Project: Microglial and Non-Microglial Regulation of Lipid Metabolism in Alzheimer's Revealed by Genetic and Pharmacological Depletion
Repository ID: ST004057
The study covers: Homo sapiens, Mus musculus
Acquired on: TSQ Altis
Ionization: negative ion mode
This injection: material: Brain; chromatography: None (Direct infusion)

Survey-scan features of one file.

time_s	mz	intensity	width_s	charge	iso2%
3	811.7	4.6e4	7	-	-
5	618.2	6.5e4	5	-	-
5	630.6	5.9e4	6	-	-
5	759.8	5.6e4	5	-	-
5	672.0	5.6e4	5	-	-
5	636.1	5.3e4	8	-	-
5	675.0	5.0e4	4	-	-
5	655.7	4.5e4	6	-	-
6	977.2	6.2e4	4	-	-
6	622.5	4.3e4	5	-	-
6	742.9	8.2e4	6	1	-
6	604.4	6.8e4	6	-	-
6	601.8	6.7e4	3	-	-
6	618.7	6.3e4	6	-	-
6	926.8	5.9e4	7	-	-
6	891.8	5.6e4	4	-	-
7	921.0	1.2e5	6	-	-
7	957.9	5.8e4	6	-	-
7	629.0	5.7e4	5	-	-
7	924.8	5.6e4	6	-	-
8	660.6	8.8e4	4	-	-
8	764.1	7.4e4	6	-	-
8	946.5	7.1e4	14	-	-
8	976.2	6.9e4	5	-	-
8	918.6	5.9e4	3	-	-
8	858.3	5.0e4	10	-	-
9	646.2	9.8e4	6	-	-
9	800.5	8.5e4	14	1	-
9	713.7	7.3e4	14	-	-
9	648.1	5.6e4	17	-	-
9	632.2	5.5e4	6	-	-
10	753.1	9.8e4	13	-	-
10	760.1	8.8e4	5	-	-
10	959.3	8.8e4	6	-	-
10	740.6	8.4e4	3	-	-
10	800.8	8.1e4	19	1	-
10	672.4	8.1e4	10	-	-
10	950.9	8.0e4	14	-	-
10	830.0	7.6e4	7	-	-
10	765.9	7.6e4	9	-	-
10	853.5	6.8e4	7	-	-
10	961.8	6.8e4	18	1	-
10	662.0	6.2e4	10	-	-
10	966.4	5.7e4	10	-	-
10	616.2	5.6e4	9	-	-
10	974.4	5.6e4	6	-	-
10	642.5	5.4e4	6	-	-
10	985.5	4.9e4	13	-	-
10	696.5	4.6e4	11	-	-
10	843.6	4.4e4	6	-	-
10	721.2	1.3e5	6	-	-
10	723.2	1.1e5	9	-	-
10	769.7	1.0e5	4	-	-
10	722.3	9.8e4	18	-	-
10	828.5	8.6e4	6	-	-
10	732.5	8.5e4	7	-	-
10	943.2	8.2e4	6	-	-
10	725.9	7.8e4	12	-	-
10	718.2	7.1e4	6	-	-
10	913.6	6.9e4	8	-	-
10	622.2	6.8e4	7	-	-
10	964.9	6.8e4	10	-	-
10	712.1	5.6e4	10	-	-
10	643.9	5.4e4	14	-	-
10	939.6	4.9e4	10	-	-
11	602.8	9.9e4	5	-	-
11	756.0	9.4e4	8	-	-
11	702.8	9.2e4	9	-	-
11	673.2	9.1e4	7	-	-
11	741.0	8.8e4	26	-	-
11	636.9	8.6e4	15	-	-
11	617.6	8.5e4	20	-	-
11	901.5	8.5e4	10	-	-
11	747.0	8.2e4	5	-	-
11	775.9	8.2e4	10	-	-
11	923.6	8.1e4	17	-	-
11	647.0	8.1e4	7	-	-
11	619.6	8.0e4	4	-	-
11	850.9	7.8e4	17	-	-
11	988.1	7.7e4	9	-	-
11	720.0	7.6e4	7	-	-
11	905.6	7.6e4	11	-	-
11	664.0	7.3e4	4	-	-
11	895.9	6.1e4	34	-	-
11	998.3	6.0e4	9	-	-
11	908.9	6.0e4	6	-	-
11	616.8	5.3e4	10	-	-
12	721.8	1.3e5	10	-	-
12	662.6	1.2e5	10	-	-
12	668.1	1.0e5	6	-	-
12	670.9	9.3e4	6	-	-
12	657.7	9.2e4	15	-	-
12	818.1	9.1e4	22	-	-
12	723.7	9.1e4	16	-	-
12	877.5	9.1e4	17	-	-
12	624.8	8.7e4	14	-	-
12	665.9	8.6e4	17	-	-
12	658.4	8.6e4	6	-	-
12	906.0	8.2e4	10	-	-
12	894.1	8.0e4	12	-	-
12	651.2	7.9e4	15	-	-
12	607.5	7.8e4	9	-	-
12	669.1	7.8e4	6	-	-
12	759.3	7.7e4	7	-	-
12	735.1	7.6e4	10	-	-
12	927.2	7.6e4	16	-	-
12	698.0	7.2e4	14	-	-
12	980.5	7.0e4	30	-	-
12	947.6	6.9e4	19	-	-
12	692.4	6.6e4	8	-	-
12	783.8	5.9e4	11	-	-
12	991.5	5.8e4	5	-	-
12	712.9	5.8e4	7	-	-
13	840.3	1.1e5	10	-	-
13	681.2	9.9e4	17	-	-
13	853.7	9.4e4	15	1	-
13	638.9	8.5e4	12	-	-
13	825.6	7.8e4	7	-	-
13	996.0	7.2e4	8	-	-
13	948.1	7.1e4	11	-	-
13	955.3	6.7e4	10	-	-
13	664.9	6.7e4	8	-	-
13	666.7	6.5e4	8	-	-
13	618.4	5.9e4	5	-	-
13	989.5	5.3e4	8	-	-
13	929.7	4.9e4	9	-	-
14	729.0	8.8e4	10	-	-
14	924.6	8.7e4	14	1	-
14	910.8	8.6e4	20	1	-
14	653.2	8.1e4	16	-	-
14	869.1	7.9e4	10	-	-
14	878.9	7.8e4	14	-	-
14	864.0	7.3e4	6	-	-
14	943.8	7.0e4	13	1	-
14	667.6	6.7e4	8	-	-
14	893.6	6.6e4	18	-	-
14	970.4	6.6e4	8	-	-
14	995.3	6.5e4	6	-	-
14	983.6	6.0e4	16	-	-
14	639.4	6.0e4	15	-	-
14	916.5	1.4e5	6	-	-
14	734.2	9.6e4	8	-	-
14	739.1	9.0e4	18	-	-
14	802.5	8.8e4	12	-	-
14	612.9	8.3e4	16	-	-
14	843.5	8.3e4	7	-	-
14	874.7	7.9e4	11	1	-
14	959.8	7.9e4	6	-	-
14	915.7	7.9e4	18	-	-
14	859.7	7.8e4	8	-	-
14	682.3	7.8e4	17	-	-
14	634.4	7.5e4	7	-	-
14	940.3	7.2e4	22	-	-
14	690.2	7.1e4	18	-	-
14	980.9	7.0e4	10	-	-
14	815.2	6.8e4	11	-	-
14	621.9	6.6e4	18	-	-
14	956.6	6.4e4	17	-	-
14	616.5	6.2e4	7	-	-
14	612.2	5.6e4	10	-	-
15	844.3	1.3e5	10	-	-
15	760.8	1.2e5	9	-	-
15	659.6	1.2e5	10	-	-
15	636.4	9.8e4	9	-	-
15	748.9	9.6e4	11	-	-
15	805.1	8.9e4	14	-	-
15	707.6	8.8e4	26	-	-
15	736.9	8.8e4	8	-	-
15	794.0	8.6e4	10	-	-
15	993.4	8.3e4	14	1	-
15	859.0	8.2e4	6	-	-
15	629.8	8.0e4	18	-	-
15	785.9	7.6e4	6	-	-
15	635.3	7.5e4	10	-	-
15	807.8	7.5e4	13	-	-
15	969.9	7.5e4	23	-	-
15	646.6	7.5e4	8	-	-
15	968.0	7.2e4	6	-	-
15	894.6	7.1e4	14	1	-
15	981.9	7.0e4	10	-	-
15	850.0	6.9e4	9	-	-
15	999.5	6.2e4	9	-	-
15	715.9	6.2e4	10	-	-
15	903.3	5.9e4	7	-	-
15	974.9	5.8e4	30	-	-
15	898.9	5.1e4	9	-	-
16	890.2	1.3e5	6	-	-
16	779.7	1.2e5	18	-	-
16	756.8	1.1e5	9	-	-
16	621.1	9.9e4	10	-	-
16	660.8	9.5e4	8	-	-
16	653.9	9.5e4	4	-	-
16	685.1	9.5e4	14	-	-
16	799.9	9.3e4	11	-	-
16	698.8	9.1e4	18	-	-
16	969.6	9.0e4	12	-	-
16	695.3	8.8e4	14	1	-
16	934.4	8.6e4	14	-	-
16	927.7	8.4e4	17	1	-
16	904.5	8.4e4	6	-	-
16	707.4	7.7e4	13	-	-
16	738.0	7.7e4	11	-	-
16	691.2	7.5e4	11	-	-
16	870.6	7.5e4	13	-	-
16	656.2	7.3e4	36	-	-
16	963.4	7.1e4	22	-	-
16	620.0	6.6e4	6	-	-
16	933.4	6.5e4	8	-	-
16	697.2	6.3e4	11	-	-
16	931.4	5.7e4	19	-	-
16	948.4	5.7e4	23	1	-
16	994.2	5.2e4	18	-	-
17	600.9	1.2e5	15	-	-
17	675.4	1.1e5	6	-	-
17	674.5	9.4e4	15	-	-
17	706.8	9.3e4	3	-	-
17	877.0	8.6e4	15	-	-
17	899.8	8.6e4	14	-	-
17	753.6	8.5e4	15	-	-
17	650.3	8.4e4	9	-	-
17	628.9	8.2e4	11	-	-
17	682.8	8.0e4	10	-	-
17	941.2	7.9e4	12	-	-
17	626.5	7.9e4	17	-	-
17	929.1	7.6e4	11	-	-
17	638.3	7.3e4	10	-	-
17	828.1	7.2e4	10	-	-
17	879.4	6.3e4	14	-	-
17	934.0	6.3e4	10	-	-
17	813.0	6.3e4	15	-	-
17	922.9	6.2e4	13	-	-
17	799.2	6.1e4	16	-	-
17	633.4	6.0e4	29	-	-
17	950.0	6.0e4	18	-	-
17	975.7	5.9e4	8	-	-
17	978.8	5.4e4	28	-	-
17	997.8	4.8e4	6	-	-
18	823.5	9.5e4	20	-	-
18	881.4	9.0e4	15	-	-
18	784.9	8.9e4	12	-	-
18	622.9	8.7e4	7	-	-
18	838.9	7.8e4	6	-	-
18	659.9	7.3e4	3	-	-
18	869.6	7.1e4	23	-	-
18	982.6	6.9e4	19	-	-
18	937.9	6.9e4	19	-	-
18	967.2	6.6e4	22	1	-
18	936.1	6.5e4	17	-	-
18	805.5	6.4e4	13	-	-
18	677.6	5.4e4	15	-	-
18	770.4	1.4e5	8	-	-
18	821.6	8.8e4	14	-	-
18	919.8	8.4e4	7	-	-
18	911.6	8.4e4	14	-	-
18	985.9	8.1e4	6	-	-
18	831.8	8.0e4	10	-	-
18	654.5	7.6e4	16	-	-
18	861.0	7.6e4	6	-	-
18	930.2	7.3e4	6	-	-
18	607.1	7.1e4	24	-	-
18	649.0	7.0e4	39	-	-
18	875.5	6.7e4	6	-	-
18	843.8	6.3e4	7	-	-
18	972.4	5.6e4	10	-	-
19	784.5	2.5e5	6	1	-
19	789.5	2.1e5	6	-	-
19	787.5	1.5e5	4	-	-
19	992.6	1.1e5	6	-	-
19	731.4	1.1e5	10	-	-
19	863.1	1.1e5	12	-	-
19	824.5	9.6e4	18	-	-
19	734.6	9.0e4	20	-	-
19	990.6	8.9e4	8	-	-
19	849.6	8.6e4	16	-	-
19	892.2	8.6e4	8	-	-
19	945.6	8.3e4	4	-	-
19	631.6	8.2e4	13	-	-
19	867.8	7.7e4	18	-	-
19	913.7	7.5e4	27	-	-
19	942.2	7.4e4	25	-	-
19	651.9	7.3e4	16	-	-
19	870.9	6.8e4	6	-	-
19	961.2	6.7e4	18	1	-
19	902.2	6.6e4	11	-	-
19	669.5	6.3e4	6	-	-
19	642.8	6.2e4	17	-	-
19	609.0	6.2e4	7	-	-
19	614.0	5.7e4	19	-	-
19	666.4	5.5e4	5	-	-
19	623.5	5.3e4	15	-	-
20	658.7	1.2e5	12	-	-
20	643.9	1.1e5	5	-	-
20	772.1	9.9e4	6	-	-
20	854.3	9.5e4	7	-	-
20	711.7	9.3e4	12	-	-
20	777.7	8.9e4	15	-	-
20	625.2	8.8e4	9	-	-
20	951.7	8.7e4	3	-	-
20	738.8	8.5e4	8	-	-
20	865.5	8.5e4	15	-	-
20	866.8	8.2e4	7	-	-
20	616.1	8.1e4	9	-	-
20	705.7	8.0e4	20	-	-
20	918.4	8.0e4	10	-	-
20	782.9	7.7e4	6	-	-
20	857.6	7.7e4	10	-	-
20	646.0	7.7e4	6	-	-
20	934.8	7.5e4	16	-	-
20	640.0	7.2e4	17	-	-
20	690.7	7.1e4	21	-	-
20	941.8	6.8e4	18	-	-
20	669.8	6.8e4	11	-	-
20	873.4	6.5e4	6	-	-
20	981.4	6.3e4	10	-	-
20	901.1	6.0e4	22	-	-
20	895.2	5.5e4	20	-	-
20	924.2	5.4e4	7	-	-
20	999.1	4.4e4	3	-	-
21	718.6	1.0e5	17	-	-
21	878.6	1.0e5	8	-	-
21	942.8	8.6e4	16	-	-
21	850.5	8.4e4	15	-	-
21	938.7	8.4e4	17	-	-
21	880.8	8.3e4	10	-	-
21	843.1	8.2e4	6	-	-
21	831.4	8.2e4	22	-	-
21	697.7	7.9e4	9	-	-
21	640.6	7.8e4	9	-	-
21	655.1	7.8e4	19	-	-
21	983.0	7.4e4	18	-	-
21	691.9	7.4e4	26	-	-
21	740.1	7.2e4	24	-	-
21	662.2	7.2e4	6	-	-
21	995.5	6.2e4	8	-	-
21	663.8	6.0e4	6	-	-
21	973.3	5.7e4	12	-	-
21	965.6	4.6e4	22	-	-
21	949.3	4.4e4	8	-	-
22	709.6	1.4e5	5	-	-
22	765.5	1.1e5	15	-	-
22	889.0	1.1e5	7	-	-
22	720.5	1.1e5	22	-	-
22	677.0	1.0e5	5	-	-
22	743.8	9.4e4	5	-	-
22	755.1	9.3e4	13	-	-
22	968.9	8.5e4	16	-	-
22	609.7	8.5e4	12	-	-
22	868.5	8.1e4	8	-	-
22	604.7	8.1e4	6	-	-
22	974.5	7.5e4	15	-	-
22	913.3	6.7e4	8	-	-
22	903.8	5.4e4	14	-	-
22	906.4	5.0e4	10	-	-
22	773.3	1.2e5	15	-	-
22	811.1	1.0e5	7	-	-
22	896.5	8.1e4	10	-	-
22	966.2	7.6e4	14	-	-
22	897.5	7.4e4	6	-	-
22	877.8	6.8e4	10	-	-
22	919.4	6.3e4	7	-	-
22	978.3	5.8e4	14	1	-
22	998.8	5.5e4	27	-	-
22	784.2	4.4e4	7	-	-
23	991.9	7.3e4	24	-	-
23	967.7	6.5e4	11	-	-
23	939.9	6.4e4	6	-	-
23	717.3	5.2e4	7	-	-
24	781.4	1.1e5	10	-	-
24	721.4	1.0e5	22	-	-
24	898.4	6.9e4	10	-	-
24	945.2	6.1e4	11	-	-
25	705.3	9.2e4	15	-	-
25	799.4	8.2e4	21	-	-
26	838.5	1.4e5	19	-	-
26	861.7	7.9e4	21	-	-
26	806.5	1.4e5	24	-	-
26	802.7	9.8e4	20	-	-
26	645.4	8.2e4	33	-	-
26	697.3	7.4e4	8	-	-
26	896.9	7.2e4	18	-	-
26	872.1	6.5e4	26	-	-
26	855.2	5.6e4	7	-	-
26	989.1	5.4e4	3	-	-
26	648.5	5.1e4	14	-	-
27	798.5	1.2e5	31	-	-
27	818.8	9.1e4	11	-	-
27	670.8	8.9e4	6	-	-
27	667.7	8.2e4	17	1	-
27	629.9	8.1e4	9	-	-
27	699.1	8.0e4	12	-	-
27	956.9	7.4e4	24	-	-
27	953.6	4.8e4	6	-	-
28	726.4	2.1e5	8	-	-
28	628.2	1.0e5	7	-	-
28	732.6	1.0e5	26	-	-
28	754.1	8.9e4	6	-	-
28	620.5	8.5e4	6	-	-
28	639.4	8.3e4	7	-	-
28	603.2	8.3e4	24	-	-
28	638.6	8.3e4	6	-	-
